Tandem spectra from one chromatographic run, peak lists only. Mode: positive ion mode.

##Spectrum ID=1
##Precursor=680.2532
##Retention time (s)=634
337.104 51; 338.106 9; 365.135 100; 366.138 23
367.141 4
//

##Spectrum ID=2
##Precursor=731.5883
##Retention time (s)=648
87.101 8; 90.973 8; 135.119 7; 151.145 7
158.967 6; 159.969 7; 218.920 7; 226.949 12
251.950 6; 258.005 6; 320.195 7; 320.882 6
335.219 41; 337.112 11; 339.325 9; 352.804 7
365.140 9; 448.315 8; 448.364 6; 728.632 8
729.581 8; 731.593 100
//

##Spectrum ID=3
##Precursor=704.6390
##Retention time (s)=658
311.292 15; 312.300 4; 337.105 3; 365.135 100
366.138 16
//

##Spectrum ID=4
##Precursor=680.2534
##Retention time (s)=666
337.102 47; 338.108 8; 365.134 100; 366.138 23
367.139 4
//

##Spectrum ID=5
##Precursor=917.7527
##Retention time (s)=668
97.066 28; 119.087 26; 145.101 31; 153.088 27
195.153 54; 297.280 27; 306.208 28; 323.042 29
332.733 34; 337.098 30; 385.311 27; 411.290 31
467.312 45; 583.903 31; 600.484 28; 629.434 30
633.465 30; 751.846 27; 855.581 28; 914.618 28
915.740 58; 917.743 100
//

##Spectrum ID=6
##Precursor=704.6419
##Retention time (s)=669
175.131 2; 226.953 6; 311.292 11; 312.306 3
365.135 100; 366.137 12
//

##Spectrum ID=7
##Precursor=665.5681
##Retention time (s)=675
80.953 6; 90.978 10; 117.091 8; 122.984 7
137.094 8; 158.965 12; 159.145 6; 216.920 10
226.952 12; 255.155 8; 311.293 9; 324.249 9
325.201 15; 337.102 7; 349.217 8; 362.921 9
365.143 19; 394.366 6; 417.790 6; 505.325 6
565.595 8; 665.565 100
//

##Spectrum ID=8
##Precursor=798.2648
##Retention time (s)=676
99.081 29; 115.076 31; 117.091 81; 157.120 39
175.133 100; 186.123 32; 215.148 39; 233.174 72
234.177 20; 291.216 34; 349.258 20; 389.253 30
438.293 23; 447.288 34; 496.331 21; 505.331 27
563.372 21; 621.411 22; 679.473 32; 737.508 33
795.543 25; 796.543 19
//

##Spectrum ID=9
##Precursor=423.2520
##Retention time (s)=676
134.986 20; 152.998 38; 162.978 24; 180.989 100
198.996 7; 217.192 6; 219.171 7; 311.278 6
327.106 7; 337.099 8; 421.255 6
//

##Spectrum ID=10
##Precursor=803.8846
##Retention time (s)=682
117.092 35; 157.124 68; 175.131 60; 215.140 22
233.174 100; 273.187 22; 331.224 35; 351.219 22
447.290 47; 467.304 37; 467.810 28; 496.332 22
505.328 57; 525.350 24; 554.374 31; 563.376 38
583.385 45; 621.415 35; 679.454 72; 733.629 32
795.523 24; 801.565 32
//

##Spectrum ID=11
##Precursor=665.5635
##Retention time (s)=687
117.095 10; 123.078 10; 163.002 9; 213.921 6
216.923 8; 226.947 38; 253.059 7; 277.147 7
281.273 7; 292.979 8; 325.192 7; 337.113 9
351.119 8; 365.126 14; 435.290 6; 447.308 8
467.793 9; 525.328 7; 571.399 8; 663.529 7
663.592 7; 665.573 100
//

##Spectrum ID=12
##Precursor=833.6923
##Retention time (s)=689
117.095 18; 157.137 11; 193.193 11; 226.951 17
227.163 11; 227.195 15; 233.169 10; 291.225 18
302.019 10; 352.816 11; 371.228 14; 483.365 15
547.407 19; 548.405 16; 549.424 40; 550.011 11
550.431 18; 737.501 11; 830.698 12; 831.614 10
831.679 69; 833.691 100
//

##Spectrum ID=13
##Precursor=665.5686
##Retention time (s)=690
115.074 9; 158.963 14; 190.163 10; 191.131 7
207.006 8; 216.917 17; 226.958 16; 245.231 7
249.025 11; 251.260 7; 268.094 8; 301.257 7
311.295 8; 325.198 18; 337.102 17; 365.136 15
467.303 8; 612.916 9; 620.403 9; 621.408 11
662.563 7; 665.566 100
//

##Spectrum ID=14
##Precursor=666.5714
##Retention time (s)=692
90.978 19; 115.078 21; 161.079 17; 190.023 15
198.139 18; 216.917 30; 225.029 17; 226.951 100
244.169 22; 255.002 16; 255.153 22; 337.109 40
355.295 21; 362.923 43; 365.146 24; 512.951 19
602.558 17; 636.284 24; 650.143 19; 663.435 17
663.564 16; 666.574 93
//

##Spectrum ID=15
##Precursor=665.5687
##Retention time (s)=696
137.092 13; 149.026 8; 157.100 8; 158.964 28
193.122 8; 205.078 8; 206.001 7; 208.906 8
216.919 8; 226.951 25; 228.146 7; 263.948 7
337.102 26; 338.109 13; 351.117 15; 353.171 8
395.224 7; 399.073 9; 467.321 10; 496.844 9
510.562 8; 665.571 100
//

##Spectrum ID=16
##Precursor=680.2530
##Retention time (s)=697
337.103 43; 338.107 10; 339.110 2; 365.135 100
366.139 23; 367.140 3
//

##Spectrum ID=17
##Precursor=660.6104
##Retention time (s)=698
133.087 7; 148.091 7; 158.120 7; 186.117 6
191.018 6; 191.058 7; 195.126 6; 209.152 6
233.034 7; 254.013 7; 261.142 12; 295.207 8
311.290 100; 312.302 24; 321.105 11; 329.243 13
353.338 8; 365.135 10; 389.255 12; 438.293 7
564.979 7; 613.571 7
//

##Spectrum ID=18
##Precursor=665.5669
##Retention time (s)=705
158.962 10; 161.020 8; 161.133 7; 195.150 6
226.948 20; 259.122 5; 300.300 5; 311.296 16
312.299 7; 322.165 5; 327.205 5; 328.238 5
336.119 5; 365.255 6; 379.059 5; 467.823 5
496.820 5; 507.358 5; 510.564 5; 524.325 6
583.403 5; 665.568 100
//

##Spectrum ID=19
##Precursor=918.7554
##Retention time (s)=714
107.091 45; 109.103 38; 116.996 41; 123.078 39
161.092 42; 183.141 37; 208.152 41; 215.146 37
226.951 46; 408.305 40; 445.271 41; 480.383 36
505.352 35; 602.513 40; 671.450 39; 777.522 37
806.542 43; 915.698 100; 915.760 43; 916.717 63
916.779 49; 918.750 42
//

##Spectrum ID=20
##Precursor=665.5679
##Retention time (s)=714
90.979 9; 132.985 10; 158.964 14; 171.008 11
216.922 11; 226.952 43; 262.248 9; 311.294 10
337.102 9; 351.125 10; 353.082 8; 365.132 20
366.131 10; 392.921 8; 395.340 8; 438.796 9
496.331 9; 511.567 11; 525.362 11; 662.590 10
663.434 11; 665.568 100
//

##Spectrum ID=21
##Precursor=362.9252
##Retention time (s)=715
77.039 9; 105.034 100; 106.037 9; 158.960 5
163.076 52; 164.079 11; 361.201 5; 361.265 6
//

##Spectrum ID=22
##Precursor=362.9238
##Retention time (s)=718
90.981 6; 91.056 5; 105.034 100; 105.083 6
106.038 20; 107.040 7; 107.084 6; 158.962 7
163.074 60; 164.083 8; 243.099 8; 243.123 7
279.128 8
//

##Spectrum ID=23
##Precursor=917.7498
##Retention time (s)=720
62.998 33; 117.085 30; 145.102 40; 189.177 34
209.142 31; 226.949 42; 227.206 34; 235.069 31
371.239 32; 388.196 33; 425.060 30; 429.286 32
525.837 33; 541.414 32; 545.356 31; 579.438 37
633.491 40; 850.637 30; 874.090 31; 913.727 33
914.757 31; 915.741 100
//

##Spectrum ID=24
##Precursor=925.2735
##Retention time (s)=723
95.084 9; 113.096 10; 235.165 11; 249.183 10
269.153 8; 299.061 9; 333.236 9; 355.071 24
356.074 16; 371.097 21; 399.926 9; 429.085 27
514.852 9; 669.901 9; 707.510 9; 882.289 9
921.729 12; 922.017 100; 922.683 12; 922.792 11
923.013 16; 923.096 8
//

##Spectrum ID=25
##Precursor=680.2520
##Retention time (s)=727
337.103 34; 338.107 8; 365.134 100; 366.138 19
367.140 4
//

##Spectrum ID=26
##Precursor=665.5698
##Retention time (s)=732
105.069 7; 125.095 7; 158.964 19; 205.198 8
216.918 18; 217.109 8; 218.079 8; 226.951 22
311.282 18; 328.787 7; 332.130 9; 337.105 10
349.195 8; 365.174 7; 467.805 7; 496.345 12
497.833 9; 505.322 7; 538.593 7; 583.901 7
663.566 12; 665.569 100
//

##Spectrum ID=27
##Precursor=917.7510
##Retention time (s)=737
162.135 35; 233.194 23; 291.219 28; 294.948 30
298.971 25; 343.254 25; 425.305 32; 439.300 35
449.294 31; 471.336 24; 477.358 32; 497.329 35
526.868 28; 619.512 30; 633.488 38; 729.957 25
842.594 25; 913.729 31; 914.698 25; 914.768 43
915.736 100; 917.759 66
//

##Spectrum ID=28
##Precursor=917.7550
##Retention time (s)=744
157.107 42; 158.961 35; 195.012 37; 209.156 35
226.950 75; 229.158 39; 291.191 44; 322.211 43
341.265 37; 367.235 42; 368.757 39; 410.262 35
423.901 35; 474.678 34; 485.317 40; 498.918 44
612.915 45; 662.953 46; 749.719 41; 757.499 47
796.541 46; 915.734 100
//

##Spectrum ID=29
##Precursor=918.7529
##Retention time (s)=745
81.069 35; 117.092 31; 131.088 29; 133.105 32
221.147 32; 226.949 38; 267.250 35; 273.134 26
310.995 28; 365.316 27; 409.260 40; 435.848 34
438.296 33; 465.006 36; 632.939 29; 649.544 29
679.442 27; 899.056 30; 915.739 100; 916.723 65
916.771 54; 918.759 64
//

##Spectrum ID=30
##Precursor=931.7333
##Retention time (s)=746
99.079 29; 140.078 18; 149.094 19; 175.132 18
177.130 19; 216.922 30; 226.948 68; 233.172 23
337.101 21; 352.898 25; 365.134 25; 420.884 33
430.911 21; 617.494 18; 693.615 17; 737.490 21
863.677 16; 927.711 26; 928.751 36; 929.721 50
929.785 29; 931.743 100
//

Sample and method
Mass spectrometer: maXis
Study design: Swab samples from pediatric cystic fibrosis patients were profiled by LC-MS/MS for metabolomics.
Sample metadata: run type: pooled QC; method: maXis LC-MS/MS
Study: Pediatric CF samples
